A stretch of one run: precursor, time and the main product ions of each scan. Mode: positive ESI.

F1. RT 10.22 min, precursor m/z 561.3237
- 102.069:12
- 144.079:9
- 184.890:10
- 261.191:9
- 279.063:10
- 281.295:16
- 282.281:100
- 298.989:10
- 299.303:23
- 308.114:9
- 309.326:12
- 310.311:88
- 324.328:10
- 327.336:36
- 329.178:10
- 431.314:13
- 441.295:11
- 515.252:9
- 516.336:11
- 519.380:10
- 545.811:11
- 558.485:14
- 559.383:37
- 559.453:12
- 559.517:15
- 559.555:9
- 559.616:12
- 561.320:66

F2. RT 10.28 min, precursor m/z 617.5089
- 89.061:72
- 163.108:52
- 170.120:72
- 235.131:63
- 247.241:66
- 260.164:76
- 264.265:53
- 265.271:60
- 267.116:56
- 293.262:80
- 307.155:50
- 345.327:68
- 353.277:55
- 353.344:51
- 353.957:53
- 375.122:57
- 413.979:53
- 474.026:53
- 503.328:58
- 534.336:58
- 540.004:100
- 558.019:88
- 573.357:64
- 573.493:69
- 574.380:50
- 577.503:66
- 585.027:52
- 601.552:57

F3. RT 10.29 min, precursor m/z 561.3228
- 129.059:9
- 150.115:8
- 177.124:10
- 202.955:11
- 211.092:10
- 243.278:12
- 249.261:10
- 274.944:13
- 281.297:39
- 282.279:97
- 299.307:21
- 306.668:11
- 309.325:26
- 310.311:100
- 311.291:10
- 323.261:8
- 327.334:22
- 330.723:9
- 347.184:8
- 425.389:10
- 459.204:8
- 475.264:11
- 515.315:10
- 516.315:8
- 523.337:8
- 559.379:39
- 559.513:37
- 561.320:56

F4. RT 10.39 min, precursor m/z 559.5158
- 87.045:11
- 117.090:17
- 167.067:11
- 177.121:11
- 184.072:9
- 235.164:9
- 277.094:10
- 282.280:13
- 284.264:11
- 304.153:16
- 313.152:12
- 316.284:10
- 356.344:9
- 363.171:12
- 373.184:8
- 383.068:9
- 401.392:10
- 457.267:9
- 460.128:12
- 469.329:13
- 475.299:13
- 514.512:10
- 516.326:10
- 543.565:9
- 547.730:9
- 556.610:11
- 557.576:12
- 559.519:100

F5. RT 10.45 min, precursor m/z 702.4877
- 97.067:13
- 99.081:14
- 116.133:14
- 117.090:23
- 131.088:13
- 157.124:66
- 177.117:18
- 184.075:100
- 185.074:28
- 197.119:13
- 206.138:22
- 215.164:14
- 229.140:13
- 233.178:13
- 319.750:15
- 325.266:14
- 359.231:13
- 371.255:15
- 405.293:15
- 437.374:14
- 545.360:14
- 561.481:17
- 563.509:30
- 564.519:16
- 591.502:19
- 618.535:15
- 643.530:19
- 644.197:14

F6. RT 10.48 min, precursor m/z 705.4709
- 115.075:10
- 117.097:12
- 157.102:12
- 157.123:25
- 175.129:12
- 184.072:100
- 185.082:9
- 185.100:14
- 200.116:16
- 206.143:13
- 211.216:10
- 215.171:9
- 231.212:9
- 235.155:10
- 302.214:12
- 313.201:17
- 342.723:11
- 344.957:10
- 371.270:11
- 380.764:12
- 448.098:12
- 464.985:13
- 561.496:10
- 563.497:19
- 564.509:20
- 605.544:13
- 606.550:15
- 643.535:10

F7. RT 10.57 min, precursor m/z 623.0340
- 115.091:20
- 149.097:14
- 217.969:17
- 218.915:14
- 243.148:17
- 250.258:18
- 251.261:13
- 264.269:75
- 271.029:20
- 282.284:21
- 300.028:13
- 363.066:13
- 490.443:14
- 503.320:15
- 524.362:13
- 540.005:13
- 557.525:14
- 557.995:15
- 559.517:13
- 560.505:30
- 604.526:15
- 604.595:16
- 605.533:14
- 619.368:38
- 620.398:33
- 620.554:13
- 620.611:14
- 623.036:100

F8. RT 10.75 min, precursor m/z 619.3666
- 82.947:27
- 97.069:25
- 148.074:34
- 253.269:32
- 264.269:73
- 265.278:36
- 282.281:27
- 351.959:26
- 367.214:25
- 391.215:24
- 391.286:24
- 393.971:28
- 435.987:24
- 457.319:23
- 457.970:28
- 476.045:22
- 477.994:27
- 491.055:30
- 491.284:30
- 540.007:60
- 540.072:26
- 553.342:23
- 558.014:33
- 559.514:22
- 574.389:23
- 616.572:25
- 617.537:24
- 619.370:100

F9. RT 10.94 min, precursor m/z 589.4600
- 109.063:16
- 185.073:10
- 198.861:10
- 233.175:15
- 244.171:10
- 254.999:9
- 264.269:10
- 309.329:11
- 310.309:38
- 313.271:9
- 339.156:9
- 347.324:10
- 363.194:10
- 372.807:19
- 382.943:15
- 398.375:12
- 417.379:13
- 421.123:10
- 428.860:10
- 499.380:10
- 506.960:10
- 514.462:10
- 546.423:12
- 561.380:10
- 570.559:11
- 587.448:18
- 587.547:100
- 587.643:13

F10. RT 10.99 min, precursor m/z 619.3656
- 121.104:15
- 131.034:16
- 133.087:14
- 169.025:15
- 198.948:18
- 264.266:31
- 269.023:13
- 291.943:21
- 302.788:14
- 313.183:14
- 316.181:16
- 317.009:18
- 333.008:18
- 368.361:20
- 413.967:17
- 435.991:21
- 455.987:28
- 477.994:27
- 497.268:15
- 514.692:14
- 516.403:17
- 540.001:48
- 573.366:20
- 585.576:17
- 616.563:22
- 617.200:16
- 617.565:18
- 619.363:100

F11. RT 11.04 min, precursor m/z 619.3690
- 105.069:32
- 130.163:27
- 184.884:28
- 200.072:46
- 204.149:33
- 251.182:34
- 264.268:61
- 265.274:57
- 268.261:38
- 280.256:33
- 282.276:31
- 283.279:34
- 289.946:31
- 475.993:27
- 477.990:29
- 483.403:32
- 540.004:100
- 553.386:29
- 558.019:33
- 560.533:27
- 574.369:41
- 575.346:39
- 603.533:29
- 603.577:31
- 616.477:43
- 616.562:61
- 617.581:39
- 619.368:98

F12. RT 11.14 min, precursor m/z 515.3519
- 82.945:11
- 115.968:11
- 158.963:12
- 183.942:8
- 216.919:15
- 239.913:9
- 249.138:8
- 253.809:10
- 259.043:8
- 277.136:8
- 280.289:9
- 283.269:12
- 288.806:10
- 289.783:10
- 318.798:9
- 354.271:9
- 384.808:9
- 400.202:9
- 401.013:8
- 408.785:9
- 453.787:8
- 453.826:12
- 468.372:11
- 469.320:9
- 470.311:14
- 471.798:9
- 496.053:12
- 515.351:100

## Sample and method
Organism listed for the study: Homo sapiens
Mass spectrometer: maXis
Preparation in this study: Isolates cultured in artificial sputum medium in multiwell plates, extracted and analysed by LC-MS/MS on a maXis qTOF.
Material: culture
Medium: artificial sputum medium
Project: CF Strains ASM Media
